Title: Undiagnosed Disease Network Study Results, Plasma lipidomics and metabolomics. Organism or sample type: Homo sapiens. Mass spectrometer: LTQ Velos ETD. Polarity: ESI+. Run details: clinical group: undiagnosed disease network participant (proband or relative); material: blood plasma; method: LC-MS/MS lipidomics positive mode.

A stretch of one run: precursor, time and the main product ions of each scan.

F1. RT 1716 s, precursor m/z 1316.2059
[1298.613, 999] | [1299.540, 601] | [1144.233, 500] | [1227.211, 418] | [1192.003, 404] | [691.657, 320] | [1259.292, 224] | [1029.562, 206] | [1183.752, 193] | [333.358, 187] | [947.723, 174] | [1272.726, 165] | [311.265, 127] | [1278.861, 86]

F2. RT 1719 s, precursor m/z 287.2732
[287.277, 999] | [175.156, 379] | [203.176, 257] | [231.212, 243] | [135.121, 222] | [161.133, 221] | [217.234, 190] | [189.204, 173] | [205.188, 129] | [177.176, 113] | [147.090, 98] | [149.137, 75] | [121.129, 73] | [109.120, 69] | [95.116, 67] | [165.127, 49] | [123.156, 44] | [179.207, 42] | [81.102, 40] | [151.181, 40] | [259.303, 40] | [107.148, 35]

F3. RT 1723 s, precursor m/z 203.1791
[121.141, 999] | [107.088, 612] | [161.184, 396] | [175.109, 374] | [95.111, 322] | [109.095, 200] | [135.175, 72] | [105.068, 53] | [185.192, 45] | [143.102, 39] | [85.036, 37] | [137.149, 32] | [200.105, 22] | [146.119, 13] | [198.982, 11] | [201.052, 11]

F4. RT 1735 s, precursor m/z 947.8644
[929.727, 999] | [930.806, 650] | [579.605, 557] | [887.710, 506] | [605.716, 457] | [580.482, 412] | [603.572, 388] | [817.575, 377] | [645.484, 340] | [607.636, 333] | [873.786, 330] | [664.725, 296] | [663.592, 296] | [648.618, 251] | [665.707, 208] | [649.683, 205] | [313.378, 202] | [641.670, 201] | [577.566, 197] | [667.806, 193] | [631.534, 181] | [862.533, 181]

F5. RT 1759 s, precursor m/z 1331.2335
[1312.943, 999] | [673.761, 877] | [680.759, 598] | [1313.778, 442] | [1280.127, 323] | [1242.367, 257] | [1295.063, 238] | [1144.721, 229] | [767.815, 206] | [422.182, 200] | [1275.537, 192] | [823.854, 187] | [1296.159, 173] | [1322.976, 169] | [1270.849, 158] | [1028.989, 149] | [309.219, 142] | [1017.367, 142] | [1185.809, 141] | [1271.776, 139] | [879.265, 137] | [1002.752, 136]

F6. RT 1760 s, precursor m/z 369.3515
[369.355, 999] | [243.246, 387] | [161.122, 320] | [233.211, 286] | [287.275, 265] | [257.201, 246] | [189.153, 237] | [135.120, 236] | [203.154, 235] | [259.254, 220] | [147.108, 198] | [273.255, 177] | [175.160, 170] | [215.187, 165] | [149.145, 146] | [219.190, 139] | [229.209, 128] | [205.219, 108] | [247.231, 103] | [217.187, 98] | [163.178, 80] | [313.316, 79]

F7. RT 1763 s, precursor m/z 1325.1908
[674.556, 999] | [673.592, 753] | [1307.154, 436] | [1036.804, 180] | [1265.296, 175] | [1044.935, 165] | [1313.052, 162] | [1126.971, 138] | [1289.057, 104] | [1221.353, 91] | [911.603, 81] | [1283.850, 78] | [1197.360, 78] | [986.933, 71] | [1295.345, 70] | [1091.686, 70] | [1308.573, 63] | [942.132, 62] | [1297.496, 54] | [445.515, 50] | [459.383, 43] | [1294.316, 42]

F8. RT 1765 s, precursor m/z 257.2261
[257.224, 999] | [175.121, 650] | [161.142, 503] | [147.093, 383] | [135.084, 349] | [201.149, 326] | [149.118, 248] | [215.218, 109] | [187.220, 100] | [133.134, 53] | [229.235, 51] | [159.205, 40] | [145.096, 30] | [239.187, 26] | [123.108, 24] | [189.172, 21] | [119.122, 19] | [175.842, 18] | [177.149, 15] | [131.175, 9] | [83.027, 9]

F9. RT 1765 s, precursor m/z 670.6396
[652.633, 999] | [369.402, 601] | [653.507, 595] | [371.415, 538] | [303.286, 338] | [283.243, 281] | [284.273, 266] | [635.625, 260] | [627.238, 248] | [611.523, 230] | [311.258, 225] | [634.726, 203] | [437.126, 198] | [523.455, 189] | [555.443, 189] | [541.291, 167] | [425.246, 163] | [532.411, 142] | [285.321, 141] | [397.464, 139] | [551.379, 131] | [594.388, 121]

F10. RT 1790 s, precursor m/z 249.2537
[132.102, 999] | [118.128, 325] | [231.124, 97] | [189.131, 21] | [221.213, 19] | [232.191, 19] | [207.217, 18] | [191.074, 18] | [203.147, 16] | [213.161, 15] | [205.066, 12] | [187.149, 12]

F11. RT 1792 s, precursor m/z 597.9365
[581.505, 999] | [537.631, 432] | [579.506, 371] | [580.481, 357] | [467.369, 226] | [538.419, 189] | [513.281, 159] | [509.318, 155] | [539.331, 147] | [540.309, 147] | [353.252, 123] | [510.316, 119] | [523.410, 107] | [554.312, 102] | [409.264, 94] | [351.210, 93] | [295.213, 91] | [553.391, 90] | [465.149, 89] | [365.242, 87] | [325.252, 84] | [367.227, 80]

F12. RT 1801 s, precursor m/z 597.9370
[581.485, 999] | [580.487, 404] | [538.190, 299] | [579.457, 286] | [537.341, 226] | [467.381, 179] | [539.407, 160] | [540.398, 137] | [509.383, 111] | [465.282, 96] | [563.402, 92] | [311.301, 82] | [553.654, 82] | [512.756, 79] | [353.249, 79] | [423.229, 73] | [409.231, 72] | [523.400, 72] | [283.280, 71] | [513.455, 71] | [469.420, 71] | [309.202, 70]

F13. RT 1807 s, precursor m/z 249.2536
[132.122, 999] | [118.106, 321] | [231.151, 105] | [203.203, 20] | [207.148, 18] | [221.210, 17] | [189.123, 16] | [205.140, 14]

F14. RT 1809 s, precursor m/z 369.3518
[243.209, 999] | [233.231, 714] | [161.157, 658] | [287.276, 646] | [257.218, 640] | [259.247, 569] | [203.199, 540] | [135.112, 527] | [189.170, 506] | [273.288, 429] | [147.152, 421] | [175.135, 387] | [351.206, 385] | [149.111, 382] | [215.188, 342] | [219.212, 335] | [229.220, 282] | [309.129, 278] | [313.312, 240] | [247.240, 236] | [205.189, 233] | [217.205, 227]

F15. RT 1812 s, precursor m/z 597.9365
[123.042, 999] | [181.084, 570] | [283.264, 545] | [295.150, 532] | [137.056, 524] | [311.297, 519] | [309.170, 498] | [223.094, 486] | [179.067, 454] | [367.218, 399] | [262.322, 384] | [365.191, 376] | [351.182, 371] | [425.243, 359] | [193.048, 351] | [141.185, 346] | [323.150, 346] | [528.183, 326] | [354.163, 314] | [273.052, 313] | [131.989, 311] | [432.879, 301]

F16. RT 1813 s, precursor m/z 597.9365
[581.534, 999] | [580.462, 450] | [579.499, 303] | [537.365, 264] | [538.203, 257] | [539.211, 169] | [467.300, 150] | [540.311, 141] | [513.260, 101] | [509.462, 97] | [523.360, 95] | [353.325, 88] | [311.293, 83] | [367.371, 79] | [409.354, 75] | [510.452, 74] | [251.156, 70] | [423.237, 69] | [465.315, 65] | [279.215, 63] | [563.459, 63] | [351.247, 61]

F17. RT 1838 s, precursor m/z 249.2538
[132.155, 999] | [118.124, 285] | [231.147, 108] | [207.072, 19] | [189.194, 19] | [203.174, 19] | [191.097, 15] | [205.072, 12] | [232.137, 11]

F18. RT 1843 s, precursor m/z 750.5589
[732.800, 999] | [690.561, 539] | [665.274, 527] | [733.616, 520] | [732.095, 293] | [626.740, 287] | [692.367, 287] | [689.728, 287] | [620.432, 276] | [715.444, 264] | [662.610, 249] | [714.124, 214] | [706.360, 163] | [507.620, 159] | [477.484, 142] | [708.526, 133] | [562.362, 124] | [676.408, 122] | [691.430, 121] | [480.460, 117] | [678.494, 112] | [522.927, 111]

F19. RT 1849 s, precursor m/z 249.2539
[132.144, 999] | [118.143, 348] | [231.172, 138] | [189.197, 25] | [203.121, 22] | [207.147, 18] | [221.194, 12] | [187.225, 11] | [133.023, 11] | [191.184, 11]

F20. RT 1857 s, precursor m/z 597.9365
[123.042, 999] | [295.151, 735] | [195.100, 731] | [223.095, 729] | [311.293, 634] | [181.084, 608] | [283.263, 518] | [133.085, 469] | [253.141, 464] | [468.725, 414] | [325.164, 405] | [351.180, 389] | [537.524, 366] | [323.141, 355] | [240.724, 352] | [388.066, 345] | [236.799, 345] | [221.116, 345] | [153.016, 343] | [267.122, 322] | [279.164, 320] | [336.335, 320]

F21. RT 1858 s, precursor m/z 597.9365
[581.449, 999] | [580.441, 385] | [538.170, 261] | [579.432, 251] | [537.343, 226] | [467.259, 163] | [513.283, 124] | [523.478, 115] | [539.295, 113] | [509.431, 102] | [540.288, 96] | [425.268, 84] | [311.336, 81] | [468.321, 78] | [483.251, 78] | [553.501, 66] | [409.310, 64] | [554.361, 63] | [353.304, 61] | [465.414, 57] | [237.095, 56] | [563.411, 56]

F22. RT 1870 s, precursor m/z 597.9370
[581.447, 999] | [580.410, 401] | [537.236, 317] | [579.363, 281] | [538.142, 247] | [467.324, 161] | [509.384, 126] | [353.269, 125] | [540.170, 120] | [311.288, 109] | [539.278, 105] | [513.296, 88] | [351.128, 85] | [554.285, 80] | [409.382, 78] | [465.324, 78] | [295.244, 77] | [561.629, 76] | [510.283, 75] | [483.362, 74] | [468.291, 73] | [367.213, 70]

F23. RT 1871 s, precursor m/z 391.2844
[149.011, 999] | [280.142, 911] | [279.106, 559] | [374.233, 539] | [150.056, 474] | [375.135, 339] | [113.052, 293] | [332.093, 238] | [262.189, 201] | [166.991, 189] | [114.114, 171] | [261.187, 163] | [333.169, 120] | [168.042, 106] | [373.273, 82] | [357.174, 73] | [195.085, 56] | [330.269, 50] | [348.257, 49] | [278.044, 48] | [307.071, 47] | [384.336, 46]

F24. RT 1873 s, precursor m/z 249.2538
[132.097, 999] | [118.143, 297] | [231.151, 101] | [189.159, 25] | [203.230, 23] | [207.193, 15] | [221.221, 14] | [232.171, 13] | [193.212, 12] | [161.180, 12] | [213.265, 10]

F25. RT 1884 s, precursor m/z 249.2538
[132.172, 999] | [118.129, 289] | [231.244, 103] | [203.186, 21] | [189.182, 18] | [191.086, 11] | [207.238, 11]

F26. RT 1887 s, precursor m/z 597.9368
[581.506, 999] | [580.435, 391] | [538.186, 279] | [579.416, 264] | [537.323, 222] | [539.280, 167] | [467.217, 119] | [409.277, 107] | [523.296, 104] | [554.375, 99] | [513.108, 93] | [509.434, 92] | [353.228, 85] | [540.414, 84] | [483.290, 73] | [311.187, 71] | [589.087, 71] | [351.284, 68] | [553.370, 66] | [510.341, 66] | [253.184, 59] | [337.214, 58]

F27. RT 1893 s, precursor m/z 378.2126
[378.210, 999] | [360.238, 300] | [361.262, 135] | [318.114, 80] | [319.085, 54] | [97.126, 52] | [320.071, 42] | [343.300, 42] | [114.981, 38] | [99.122, 38] | [342.189, 36] | [336.244, 30] | [113.114, 30] | [293.055, 30] | [123.150, 29] | [334.106, 28] | [141.189, 27] | [157.094, 27] | [248.138, 25] | [337.114, 24] | [171.099, 22] | [320.994, 22]

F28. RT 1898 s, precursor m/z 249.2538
[132.121, 999] | [118.090, 302] | [231.171, 94] | [203.159, 24] | [207.183, 21] | [189.152, 20] | [191.211, 16] | [205.155, 16]

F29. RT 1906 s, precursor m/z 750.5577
[283.262, 999] | [732.766, 970] | [750.565, 874] | [689.532, 772] | [626.583, 764] | [399.356, 623] | [690.527, 597] | [655.497, 577] | [209.067, 557] | [223.742, 540] | [335.948, 537] | [355.701, 526] | [400.892, 509] | [302.668, 509] | [437.146, 486] | [284.335, 485] | [430.760, 485] | [365.425, 470] | [274.765, 469] | [390.656, 459] | [430.718, 434]

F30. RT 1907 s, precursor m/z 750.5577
[750.565, 999] | [732.524, 323] | [733.459, 162] | [690.446, 159] | [665.146, 103] | [692.313, 88] | [689.224, 75] | [620.461, 68] | [715.554, 51] | [714.482, 50] | [626.648, 49] | [676.595, 46] | [741.791, 43] | [479.388, 41] | [618.217, 40] | [691.410, 39] | [663.485, 34] | [707.379, 34] | [563.315, 33] | [665.976, 33] | [697.458, 32] | [706.381, 32]
